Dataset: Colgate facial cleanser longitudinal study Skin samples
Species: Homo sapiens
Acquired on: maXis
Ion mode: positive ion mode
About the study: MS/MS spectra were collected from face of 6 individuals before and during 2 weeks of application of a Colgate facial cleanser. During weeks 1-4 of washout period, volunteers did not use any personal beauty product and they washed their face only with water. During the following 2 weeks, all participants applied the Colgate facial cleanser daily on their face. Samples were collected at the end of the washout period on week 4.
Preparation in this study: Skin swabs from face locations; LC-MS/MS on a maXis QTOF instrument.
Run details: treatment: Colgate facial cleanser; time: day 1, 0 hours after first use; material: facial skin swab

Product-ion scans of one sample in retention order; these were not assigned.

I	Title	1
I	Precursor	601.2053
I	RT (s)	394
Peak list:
133.0928 [3]
233.0791 [15]
234.0750 [3]
283.2612 [3]
381.0970 [10]
382.0872 [4]
479.1681 [5]
599.3519 [3]
599.3947 [4]
601.2021 [100]
END

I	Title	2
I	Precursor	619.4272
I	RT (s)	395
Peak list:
319.2079 [2]
321.2347 [5]
329.9548 [2]
337.0997 [3]
413.9595 [1]
477.9753 [2]
539.9951 [1]
617.3484 [2]
617.3928 [3]
619.4219 [100]
END

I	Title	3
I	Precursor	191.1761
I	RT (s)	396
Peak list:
81.0712 [55]
91.0548 [31]
95.0822 [49]
107.0829 [100]
122.0982 [68]
124.1161 [61]
135.1131 [74]
173.1264 [51]
175.1424 [31]
END

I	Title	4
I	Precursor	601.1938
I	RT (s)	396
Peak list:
117.0873 [28]
133.0925 [30]
233.0808 [100]
365.2641 [23]
375.2281 [24]
381.0983 [80]
479.1720 [63]
480.1747 [28]
599.3517 [36]
599.3841 [38]
END

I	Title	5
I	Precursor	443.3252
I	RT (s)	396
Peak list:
109.1010 [55]
129.1020 [48]
163.0303 [52]
177.1195 [48]
209.1855 [47]
228.2169 [45]
269.2409 [50]
425.3346 [100]
441.2992 [55]
441.3391 [51]
END

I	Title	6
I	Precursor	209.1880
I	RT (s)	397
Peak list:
105.0724 [24]
111.0807 [20]
165.0665 [22]
177.0396 [6]
189.1308 [27]
191.1085 [19]
191.1751 [15]
209.1875 [100]
END

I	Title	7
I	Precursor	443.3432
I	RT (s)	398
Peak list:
125.0634 [57]
179.0653 [59]
219.1364 [100]
256.0858 [64]
312.1842 [69]
336.1966 [62]
425.3186 [63]
441.2630 [64]
441.3339 [56]
441.3955 [63]
END

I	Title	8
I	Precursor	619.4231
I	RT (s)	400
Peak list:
303.1933 [67]
311.9477 [77]
331.9734 [78]
337.0934 [100]
393.9827 [67]
395.9473 [67]
616.4895 [62]
617.3366 [58]
617.3943 [87]
617.4480 [90]
END

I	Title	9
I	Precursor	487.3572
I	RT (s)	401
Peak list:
89.0646 [52]
123.0784 [67]
173.1119 [68]
217.1150 [55]
451.3288 [55]
469.3571 [52]
485.2211 [70]
485.2733 [100]
485.3263 [51]
485.3622 [65]
END

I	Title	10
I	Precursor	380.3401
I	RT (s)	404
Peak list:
107.0714 [17]
177.1104 [7]
187.0074 [7]
195.1200 [26]
268.1709 [10]
319.2731 [13]
363.3027 [100]
364.3112 [26]
378.2962 [9]
378.3336 [7]
END

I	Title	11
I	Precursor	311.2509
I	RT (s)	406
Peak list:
95.0895 [97]
109.1077 [50]
190.1513 [40]
211.1652 [54]
223.1816 [41]
235.2110 [38]
253.1491 [58]
261.2094 [41]
265.1573 [55]
309.2278 [100]
END

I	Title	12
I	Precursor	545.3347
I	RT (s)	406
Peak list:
193.1155 [9]
300.2132 [11]
329.1499 [10]
329.2110 [100]
330.2149 [20]
343.2292 [27]
371.2237 [10]
387.2518 [25]
483.3355 [11]
543.3254 [21]
END

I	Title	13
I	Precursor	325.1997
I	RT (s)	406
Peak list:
95.0903 [62]
136.0889 [86]
203.1813 [66]
269.0795 [65]
269.1251 [95]
279.2317 [100]
306.2584 [68]
309.2809 [63]
323.2576 [66]
323.2833 [97]
END

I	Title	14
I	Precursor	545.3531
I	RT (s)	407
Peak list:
243.1749 [17]
283.2597 [10]
329.1496 [19]
329.2040 [100]
330.1440 [9]
330.2088 [33]
343.1681 [11]
371.2223 [18]
387.2336 [13]
543.3700 [20]
END

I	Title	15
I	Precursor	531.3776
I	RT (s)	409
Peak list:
217.1320 [15]
219.1018 [10]
313.2096 [15]
327.2337 [14]
330.2157 [11]
355.2314 [12]
387.2596 [10]
413.2656 [11]
529.2814 [21]
529.3566 [100]
END

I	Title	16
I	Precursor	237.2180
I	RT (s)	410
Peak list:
92.0591 [7]
95.0847 [6]
97.0645 [5]
123.1130 [16]
125.1280 [7]
149.1303 [9]
201.1258 [7]
203.1669 [6]
219.2112 [35]
237.2208 [100]
END

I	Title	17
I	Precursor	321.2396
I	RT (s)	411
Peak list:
173.1417 [5]
177.1270 [5]
201.1158 [6]
220.1275 [5]
235.2010 [5]
287.2312 [9]
305.2496 [5]
311.1661 [5]
319.2250 [27]
321.2378 [100]
END

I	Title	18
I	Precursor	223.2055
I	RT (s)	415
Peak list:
95.0907 [39]
98.1042 [14]
107.0901 [15]
109.1045 [18]
123.1149 [18]
125.1006 [20]
149.1413 [30]
163.1577 [15]
205.2007 [100]
206.1982 [36]
END

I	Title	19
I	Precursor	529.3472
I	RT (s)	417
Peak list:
89.0574 [8]
297.1800 [15]
313.2172 [12]
327.2291 [7]
355.2264 [23]
387.2516 [17]
413.2654 [28]
414.2735 [8]
527.3577 [35]
529.3525 [100]
END

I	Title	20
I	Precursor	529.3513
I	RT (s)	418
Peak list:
209.1169 [6]
297.1831 [31]
298.1858 [9]
339.1944 [10]
355.2199 [15]
387.2489 [10]
413.2630 [31]
527.3351 [15]
527.3887 [70]
529.3448 [100]
END

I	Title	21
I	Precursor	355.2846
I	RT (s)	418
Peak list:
163.1339 [60]
195.0697 [70]
201.0902 [67]
245.2312 [88]
246.2188 [68]
254.2325 [54]
263.2236 [100]
263.2507 [72]
295.2302 [66]
337.2520 [72]
END

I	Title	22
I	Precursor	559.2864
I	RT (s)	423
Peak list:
89.0660 [2]
111.0877 [2]
133.0997 [2]
439.3400 [4]
479.3477 [2]
479.4046 [5]
480.3347 [2]
542.3461 [2]
557.3748 [3]
559.2900 [100]
END

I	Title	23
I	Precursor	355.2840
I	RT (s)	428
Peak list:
99.0823 [22]
137.1267 [49]
151.1115 [23]
175.1476 [23]
245.2198 [80]
263.2315 [80]
264.2348 [62]
310.2904 [22]
331.3076 [31]
353.2586 [100]
END

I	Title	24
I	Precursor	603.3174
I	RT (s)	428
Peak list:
89.0579 [6]
133.0857 [8]
347.2446 [12]
453.3335 [6]
523.4128 [49]
524.4225 [27]
601.3699 [16]
601.3958 [15]
601.5216 [13]
603.3098 [100]
END

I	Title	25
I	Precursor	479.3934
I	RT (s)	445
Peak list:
89.0599 [19]
133.0858 [41]
177.1113 [22]
197.2261 [7]
221.1360 [10]
283.1720 [76]
284.1747 [9]
285.2844 [9]
329.2984 [7]
479.3879 [100]
END

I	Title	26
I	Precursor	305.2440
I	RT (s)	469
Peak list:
97.0953 [13]
99.0784 [16]
113.0929 [11]
159.1200 [12]
183.1191 [12]
217.1895 [13]
302.2502 [8]
303.1850 [7]
305.2402 [100]
END

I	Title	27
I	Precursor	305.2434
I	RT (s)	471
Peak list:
107.0673 [10]
139.1021 [8]
211.0979 [15]
231.0775 [6]
289.1306 [11]
305.2413 [100]
END

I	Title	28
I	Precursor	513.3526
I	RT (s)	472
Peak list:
181.0861 [12]
347.2169 [30]
354.2482 [17]
415.2849 [24]
416.2807 [12]
429.3007 [15]
455.3147 [19]
511.3391 [16]
511.3781 [14]
513.3575 [100]
END

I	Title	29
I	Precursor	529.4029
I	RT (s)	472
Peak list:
109.0633 [2]
123.0356 [2]
189.1630 [2]
251.0483 [3]
287.1976 [2]
331.2262 [2]
339.2944 [2]
527.3317 [3]
527.3812 [3]
529.4053 [100]
END

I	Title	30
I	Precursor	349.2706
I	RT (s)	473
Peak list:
95.0833 [5]
123.0784 [4]
179.1790 [2]
211.0915 [3]
306.2442 [2]
308.2113 [3]
309.2982 [3]
331.2502 [3]
347.1985 [3]
349.2690 [100]
END
